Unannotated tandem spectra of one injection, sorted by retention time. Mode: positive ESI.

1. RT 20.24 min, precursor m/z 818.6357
184.1365 183
458.3987 30
506.5316 10
635.5590 14
758.6481 27
759.6023 106
760.6230 999

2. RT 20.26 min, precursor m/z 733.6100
124.9998 11
184.0728 999
185.0764 260
186.0772 107

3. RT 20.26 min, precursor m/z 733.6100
184.0499 999
185.0683 302
186.0772 117
715.6819 209

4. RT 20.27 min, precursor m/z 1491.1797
713.6187 20
731.5549 530
745.5898 30
760.5638 800
774.5774 86
863.6461 17
884.5326 13
914.6483 15
943.5809 999
1431.9231 14

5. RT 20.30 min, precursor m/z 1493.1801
714.7332 31
731.6949 383
732.7028 596
733.6902 288
745.7939 18
746.7313 35
747.6819 19
760.6886 490
761.6779 813
762.6577 473
774.6430 59
775.6584 95
776.7476 54
847.8138 17
943.7233 487
944.7777 999
945.7526 728
1434.0809 30

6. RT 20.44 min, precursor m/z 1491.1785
713.7153 23
730.7563 28
731.6576 565
745.6473 33
760.6432 819
774.6627 83
863.7604 14
884.7653 13
914.7156 16
943.6925 999
1432.2115 17

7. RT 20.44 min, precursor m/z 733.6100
184.0576 999
185.0486 312
186.0601 113
609.6486 13
715.6357 172

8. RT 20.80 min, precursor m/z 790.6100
124.9996 33
127.0041 12
184.0730 999
185.0766 433
186.0774 431
187.0809 87
188.0822 14

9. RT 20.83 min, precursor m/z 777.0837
184.0142 999
185.0828 189
185.9747 51
359.2843 110
387.2806 32
390.3741 133
398.3168 19
418.4594 311
502.3394 20
506.2610 34
512.4254 24
635.5972 64
649.7673 36
652.6940 95
718.6545 13
734.5978 20
739.9630 14
758.5369 67

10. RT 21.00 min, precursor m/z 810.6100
184.0810 895
185.0585 47
625.5975 29
626.6050 156
627.6277 55
630.6644 11
749.6566 94
750.5991 999
751.5784 330
791.7307 75
792.7047 83

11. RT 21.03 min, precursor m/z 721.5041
124.9994 21
146.9815 11
184.0728 999
185.0765 239
186.0773 115
187.0810 11
280.2993 54
281.3021 26

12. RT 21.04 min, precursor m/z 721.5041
184.0319 999
185.0598 204
186.1022 103
280.2572 48
281.2683 16
479.5205 16
480.4324 33
481.4711 10
482.4401 15
575.6380 28
596.6775 40
597.5840 85
663.5219 10
703.7116 14

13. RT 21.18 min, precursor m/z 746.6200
184.0282 999
185.0085 123
186.0326 12
505.3016 20
603.5785 18
604.5775 46
605.5588 189
727.5920 32
728.6087 82

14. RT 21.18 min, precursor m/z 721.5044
114.9062 15
125.0005 18
184.0730 999
185.0767 280
186.0774 172
187.0821 26
241.7827 18
418.8886 15
466.9975 16
598.5560 19
673.5231 20

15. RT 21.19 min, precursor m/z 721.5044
184.0073 999
185.0655 354
186.0691 196
187.0614 35
309.3423 22
479.4430 50
480.7092 46
481.5210 32
482.4321 18
483.4495 24
538.6243 16
581.8268 19
597.8585 48
598.5941 85
663.5797 23
664.5318 18
705.4780 333
713.7830 27

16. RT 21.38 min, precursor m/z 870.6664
166.8468 48
175.1812 42
184.0728 999
233.2165 44
237.8587 43
290.7488 42
307.2634 217
309.2777 306
410.8572 49
432.0145 41
518.8245 50
522.7382 50
673.5368 52
742.1225 45

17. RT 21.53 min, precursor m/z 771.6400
184.0385 999
185.0108 19
364.2360 14
629.6445 30
630.5685 233
710.5018 15
711.5793 108
712.5157 27
753.6775 135

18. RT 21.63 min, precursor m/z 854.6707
184.1534 50
309.3537 66
490.4007 118
492.3709 246
494.2889 53
589.5013 112
671.6345 191
712.2569 52
793.9981 109
794.6846 141
795.5714 511
796.7454 999
798.8730 48
818.6721 214
819.6942 125
836.8036 154
837.6319 255
845.9447 47

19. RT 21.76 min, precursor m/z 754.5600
294.2829 18
295.2935 13
313.3666 12
361.2554 164
362.2764 275
363.2783 165
392.2891 689
393.2672 999
394.2452 590
613.5470 140
695.4844 14
735.6070 56
736.5607 391

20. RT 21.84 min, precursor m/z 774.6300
120.9660 40
124.9996 15
145.9977 14
164.0082 95
184.0731 999
185.0766 210
186.0775 67
307.2994 25
414.2740 13
463.2218 48
611.5390 23
633.5211 114
651.5327 13
731.4984 244

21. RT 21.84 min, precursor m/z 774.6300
184.0676 508
185.0453 104
186.0594 27
414.3246 69
463.2921 20
481.2092 35
611.5840 11
633.5707 174
651.5922 87
731.5812 999

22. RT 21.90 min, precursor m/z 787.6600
184.0416 999
185.1043 223
186.0698 74
659.5344 15
768.7144 35
769.6843 166

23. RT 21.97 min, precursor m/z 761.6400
184.0428 999
185.0387 288
186.1218 87
742.8467 53
743.7461 208

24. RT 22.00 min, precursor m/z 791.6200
124.9995 33
184.0730 999
185.0766 289
186.0773 179
187.0806 16

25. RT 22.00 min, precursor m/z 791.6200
184.0543 999
185.0461 294
186.0602 175
187.1665 12
525.4302 14
526.4218 12
762.2533 33

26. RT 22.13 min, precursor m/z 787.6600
184.0674 999
185.0546 241
185.9983 86
768.7065 27
769.6677 247

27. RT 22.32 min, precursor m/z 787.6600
184.0481 999
185.0350 189
186.0198 49
641.6418 13
663.6787 19
768.6514 65
769.6440 163

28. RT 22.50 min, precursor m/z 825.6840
183.9948 999
184.9755 40
642.5275 19
765.5625 76
766.5764 113
795.3754 15
796.3555 11
807.6563 185

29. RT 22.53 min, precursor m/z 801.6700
184.0560 999
185.0285 203
186.1044 43
782.6712 154
783.6971 138

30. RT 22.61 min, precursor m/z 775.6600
184.0782 999
185.0477 205
186.0662 42
756.7404 148
757.7321 91

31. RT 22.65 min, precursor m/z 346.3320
81.0523 97
97.1112 101
99.1068 46
107.1121 52
111.1486 72
121.0807 189
123.1007 50
135.1465 219
136.1340 70
149.0949 132
153.1730 44
163.1401 57
172.1958 84
253.2572 79
254.2879 648
271.2801 149
272.2936 999
328.2351 58

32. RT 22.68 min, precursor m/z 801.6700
104.1066 11
124.9996 24
184.0731 999
185.0767 195
186.0773 64
198.0887 136
199.0924 13

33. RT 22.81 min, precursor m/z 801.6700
184.0301 999
185.0400 165
186.0929 38
782.6462 131
783.7004 128

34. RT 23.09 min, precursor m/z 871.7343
307.2281 17
308.2320 32
309.3253 43
310.3627 18
590.6695 17
632.5790 35
633.3881 90
686.5411 26
687.6704 64
688.6156 999
689.5388 202
812.5482 508
813.6757 302
835.7660 59
836.7422 21
852.7424 19
853.6655 15
854.5854 23

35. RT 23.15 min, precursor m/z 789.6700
184.0819 999
185.0008 176
186.0245 28
770.6719 178
771.6771 78

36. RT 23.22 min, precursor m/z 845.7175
184.0630 505
460.4238 134
530.6754 314
607.3885 572
630.6017 330
631.7118 127
662.6078 541
677.5624 152
683.6141 249
754.1169 141
786.6825 364
787.7590 147
806.8597 158
815.6776 155
816.5147 435
827.7203 999
836.3875 771
837.2946 244

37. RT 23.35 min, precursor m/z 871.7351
104.1064 45
129.1555 29
184.0730 999
185.0768 303
186.0774 175
284.8604 30
294.1738 34
307.2628 68
308.2654 67
309.2796 79
310.2813 50
452.4607 33
536.3785 37
627.7067 31
634.4011 30
635.3871 160
650.1492 37
688.5395 297

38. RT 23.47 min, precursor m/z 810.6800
104.1067 15
124.9996 42
146.9815 107
184.0729 999
185.0765 42
198.0878 27
262.2529 26
263.2543 28
264.2686 65
278.2834 25
587.5947 14
626.5821 269
627.5858 429
750.5761 88
751.5790 162

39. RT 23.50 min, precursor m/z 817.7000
184.0582 999
185.0528 279
186.0256 97
774.7424 19
788.6656 24
798.7034 24
799.7745 146
800.7539 11

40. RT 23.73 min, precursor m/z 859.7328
184.0522 173
385.3447 185
386.3193 186
413.3258 59
469.3583 93
474.3624 916
475.4178 999
621.3986 227
676.5683 145
718.8177 90
799.7061 54
800.7237 139
823.6826 264
824.8131 149
829.6459 280
830.5560 204
839.9250 59
841.6303 960

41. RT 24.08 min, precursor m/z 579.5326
123.0729 42
125.0854 14
137.0923 45
139.1080 9
151.1217 33
165.1320 28
179.1877 12
193.1648 9
221.1867 31
239.1719 264
240.2136 8
249.1996 45
267.2298 198
297.3195 11
301.1033 10
323.3245 9
325.2710 8
579.5280 999

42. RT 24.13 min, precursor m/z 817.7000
184.0733 999
185.0594 248
186.0514 91
798.7755 17
799.7773 277

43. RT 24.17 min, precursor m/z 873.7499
184.0676 132
309.3358 392
310.2821 272
599.4653 80
634.5053 107
635.3892 999
689.4745 86
690.6495 567
812.5798 82
814.6874 279
815.7402 393
837.6673 804
838.7433 559
839.7327 191
844.2427 124
854.8676 333
855.7872 659
856.7091 317

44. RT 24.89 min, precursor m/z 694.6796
302.1679 34
307.2814 24
309.3262 144
310.3014 29
311.2358 215
455.2998 26
570.5587 24
606.1461 43
618.7305 273
634.3550 67
635.8635 80
636.5895 484
640.5930 36
658.4600 65
659.6509 48
675.9036 94
676.6312 999
677.5259 196

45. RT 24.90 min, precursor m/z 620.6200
236.2986 10
250.3047 89
251.2895 75
252.2944 26
253.3087 12
264.3333 397
265.2987 396
266.2795 89
282.3116 53
283.3144 50
284.3128 15
354.4027 29
355.4256 41
589.6805 144
590.6728 71
601.6766 999
602.6395 530

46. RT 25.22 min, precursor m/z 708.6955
338.7083 17
340.1441 19
341.3657 14
409.3888 25
411.4082 33
632.7012 607
648.4653 30
650.6243 999
651.7892 14
652.7032 17
653.9196 15
663.4389 40
672.5714 19
673.6720 21
681.7695 16
690.7795 231
691.5846 99
708.6884 304

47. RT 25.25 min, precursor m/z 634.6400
95.0852 13
252.2682 105
253.2718 125
254.2751 34
264.2682 779
265.2714 999
266.2739 273
282.2788 182
283.2819 222
284.2845 73
368.3884 54
369.3908 29
370.3956 17
615.6279 19
616.6345 109
634.6428 48

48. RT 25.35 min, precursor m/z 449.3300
91.0651 260
149.0231 999
150.0269 786
154.0551 214
154.9869 256
232.9833 504
241.8295 217
245.0376 209
246.1664 211
250.9941 270
287.8795 232
288.0456 349
289.0462 884
293.0017 309
307.0586 695
371.1743 212
385.3913 276
436.8066 238

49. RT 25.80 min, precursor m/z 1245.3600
953.8550 47
1001.6577 48
1082.8250 43
1112.7236 156
1115.0842 43
1129.9456 42
1159.6897 44
1185.2694 83
1187.2169 141
1201.9277 54
1207.3029 48
1209.3854 128
1210.1115 53
1213.7589 59
1215.6969 58
1221.9777 73
1226.8853 999
1227.9756 678

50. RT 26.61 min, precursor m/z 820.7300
519.4477 97
520.4720 254
521.4672 494
522.4617 632
523.4517 584
546.4831 158
547.4528 272
548.4493 324
549.4450 343
573.4807 67
574.4816 310
575.4730 462
576.4720 107
577.4833 136
602.5031 245
603.5262 391
785.6880 147
803.7019 999

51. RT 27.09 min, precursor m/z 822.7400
521.5062 332
522.5349 999
523.5032 972
524.4980 103
525.5555 85
547.5556 114
548.5567 421
549.5118 612
550.5362 568
551.5275 642
575.5688 107
576.5941 392
577.5664 575
578.5814 123
579.5809 152
604.6365 152
605.6151 201
805.7463 511

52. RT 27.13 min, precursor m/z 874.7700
339.3399 14
340.4120 13
573.6542 369
574.6213 891
575.5753 720
576.5328 736
577.4961 349
600.7125 14
601.6776 343
602.6370 999
603.5626 482
604.5353 36
605.5391 17
619.5875 14
838.8068 111
839.8077 100
856.8585 828
857.7784 850

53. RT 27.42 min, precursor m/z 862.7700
561.4657 150
562.5142 449
563.5101 635
564.4968 619
565.5046 623
575.5035 98
576.5103 202
577.4954 206
588.5092 232
589.5239 321
590.6225 97
591.5200 104
601.5131 137
602.5317 591
603.5328 699
827.7628 153
845.0134 99
845.7784 999

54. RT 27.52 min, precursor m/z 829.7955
523.5526 447
524.4602 29
570.0168 101
570.6639 999
812.8319 63

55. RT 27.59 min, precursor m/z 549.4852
121.0349 51
123.0957 59
135.0722 77
137.0712 57
149.1099 50
165.2050 29
211.1741 146
219.1680 66
237.2199 299
239.2130 165
247.2302 69
265.2560 329
285.2043 70
293.3464 44
313.2557 77
321.2675 41
475.4429 71
549.4905 999

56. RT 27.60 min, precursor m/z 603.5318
135.0843 86
149.1565 71
163.1549 43
247.2533 179
263.2313 90
264.2572 74
265.2317 702
266.2315 76
319.2508 137
320.2712 141
321.2866 159
339.3038 198
340.3028 51
528.5296 108
529.4926 137
546.5098 114
547.5112 57
603.5382 999

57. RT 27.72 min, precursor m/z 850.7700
264.2690 14
314.3503 17
548.5004 16
549.5229 138
550.5302 373
551.5475 562
552.5760 591
553.5534 647
575.5703 222
576.5455 801
577.5349 999
578.5475 213
579.5802 254
603.6229 19
604.6136 65
605.6227 93
815.9366 40
833.8284 216

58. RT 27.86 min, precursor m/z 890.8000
576.5239 51
577.6122 50
589.6251 278
590.5519 847
591.5389 999
592.5357 427
593.5458 424
601.5491 171
602.5494 530
603.5345 701
604.5601 322
605.5480 359
616.5715 79
617.5806 81
619.6118 27
855.8522 114
872.8310 104
873.8280 920

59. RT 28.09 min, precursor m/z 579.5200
121.1547 63
135.1529 152
137.1490 92
149.1888 103
151.1905 88
165.2095 101
239.2445 546
240.2511 416
247.2829 224
248.2870 213
265.3173 999
266.2710 958
267.2690 86
313.3150 174
314.2968 198
321.2908 128
322.3144 197
504.5445 197

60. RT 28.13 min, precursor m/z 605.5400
135.1330 127
149.1944 98
151.1554 64
163.2010 55
247.2846 252
248.2773 184
265.3213 999
266.2893 755
267.2789 119
320.2989 64
321.3369 153
322.3272 167
339.3188 172
340.3475 221
341.3246 77
530.5574 247
531.5471 66
548.5062 72

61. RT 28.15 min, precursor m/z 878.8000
575.6044 16
576.6231 55
577.6115 342
578.6127 970
579.5613 999
580.5577 63
581.5706 51
603.6347 144
604.6047 548
605.5902 653
606.6135 11
607.6595 16
843.9146 12
860.9301 30
861.8494 241

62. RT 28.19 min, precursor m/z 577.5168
121.1430 25
123.1594 26
135.1629 57
137.1568 33
149.1105 39
151.1041 36
163.1162 22
165.1453 27
221.1843 31
239.2236 227
247.2420 120
265.2239 535
297.2373 15
303.2441 17
313.3012 142
321.3490 88
503.4175 58
577.5250 999

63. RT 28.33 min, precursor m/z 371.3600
135.1264 305
147.1428 312
149.1508 285
161.1382 403
162.1692 316
175.1676 290
190.1763 340
203.2033 307
204.2155 326
216.1980 402
230.1830 317
243.2677 465
244.2326 999
258.2212 626
259.2479 304
260.2521 653
274.2571 538
288.2740 610

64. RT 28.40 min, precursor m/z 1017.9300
233.1740 15
243.1587 27
259.1899 19
273.2284 15
287.2434 22
367.3655 16
369.3143 999
493.5213 74
565.4709 85
635.6596 19
647.5478 290
649.5729 607
661.5466 22
701.6572 15
729.5952 56
737.6497 46
741.7053 18
1017.9353 38

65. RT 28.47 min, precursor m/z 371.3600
135.0788 367
136.0945 320
161.1841 379
162.0962 448
176.0972 312
190.1333 362
204.1376 398
216.1203 437
230.1639 398
234.1923 346
243.1028 430
244.2155 999
245.1953 309
258.2006 629
259.1946 396
260.2247 681
274.2283 473
288.2214 571

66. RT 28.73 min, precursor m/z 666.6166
283.3018 59
309.3486 37
311.2801 74
369.3210 999
400.9846 24
415.0976 61
542.4502 32
588.3729 24
606.7425 66
608.0887 68
609.2915 107
610.4059 299
624.5309 24
631.4446 182
635.4225 23
648.6369 306
649.6459 223
666.6238 567

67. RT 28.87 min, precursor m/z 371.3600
135.1603 319
147.1396 325
161.1812 409
162.1894 299
175.1777 287
190.2039 306
204.2260 329
216.2003 394
220.2362 288
230.2066 333
234.2406 349
243.2062 512
244.2196 999
258.2261 663
259.2457 289
260.2358 601
274.2548 483
288.2657 572

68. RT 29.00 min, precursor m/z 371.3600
135.0816 337
147.1435 314
161.1302 407
162.1157 370
190.1504 399
203.1667 314
204.1560 345
216.1390 412
230.1674 319
234.1956 372
243.2976 402
244.2141 999
245.1948 306
258.1911 544
259.1768 385
260.2134 594
274.2260 410
288.2564 563

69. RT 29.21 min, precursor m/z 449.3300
149.0230 303
150.0271 128
169.9659 146
170.9667 103
181.7817 91
231.9823 373
232.9834 456
249.9911 270
250.9940 342
288.0450 311
289.0462 999
290.0419 150
292.0004 124
293.0036 268
306.0533 215
307.0567 479
317.9806 104
318.9831 208

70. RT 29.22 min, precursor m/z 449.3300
85.0707 359
99.1184 267
141.1737 567
142.1643 597
289.1978 547
290.1470 999
291.2049 850
292.1562 101
293.0604 197
308.2844 312
309.2807 208
319.0851 140
389.2410 187
391.3649 179
392.9507 466
413.0609 131
431.2389 439
432.2088 151

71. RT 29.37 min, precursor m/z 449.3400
149.0226 359
150.0266 147
223.0650 90
231.9817 388
232.9842 438
249.9936 185
250.9944 235
259.8745 105
288.0442 193
289.0464 999
292.0050 114
293.0060 225
306.0559 190
307.0568 549
311.0163 120
317.9887 121
318.9869 269
354.0572 107

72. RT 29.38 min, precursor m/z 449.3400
85.0547 362
100.1052 226
141.1577 999
142.1644 799
143.1342 272
289.1889 193
290.1419 758
291.1877 860
292.0702 294
293.0934 343
308.1968 170
309.3138 279
319.2299 239
391.1232 275
391.9765 376
393.0066 441
431.2439 628
432.2876 142

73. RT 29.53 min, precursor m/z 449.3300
149.0228 363
150.0270 313
169.9663 159
170.9656 131
185.1597 95
224.8714 117
231.9825 308
232.9834 515
249.9941 202
250.9942 364
264.3324 95
288.0446 367
289.0462 999
293.0045 224
306.0554 191
307.0565 457
317.9811 135
318.9839 181

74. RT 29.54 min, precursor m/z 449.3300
85.1031 350
100.1009 95
141.0876 999
143.1525 112
289.1658 318
290.2309 751
291.1258 781
291.9470 148
292.9387 309
308.1932 210
309.1977 330
337.1472 97
389.1189 130
391.0740 289
393.1411 338
413.2512 158
431.2832 528
432.2761 222

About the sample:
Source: Homo sapiens
Instrument: LTQ Velos ETD
Preparation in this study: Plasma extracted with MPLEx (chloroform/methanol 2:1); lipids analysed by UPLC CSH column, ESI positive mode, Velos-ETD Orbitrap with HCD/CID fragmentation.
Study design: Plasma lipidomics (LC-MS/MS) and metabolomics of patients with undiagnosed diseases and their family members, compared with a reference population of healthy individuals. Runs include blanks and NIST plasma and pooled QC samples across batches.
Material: blood plasma
Method: LC-MS/MS lipidomics, positive mode
Clinical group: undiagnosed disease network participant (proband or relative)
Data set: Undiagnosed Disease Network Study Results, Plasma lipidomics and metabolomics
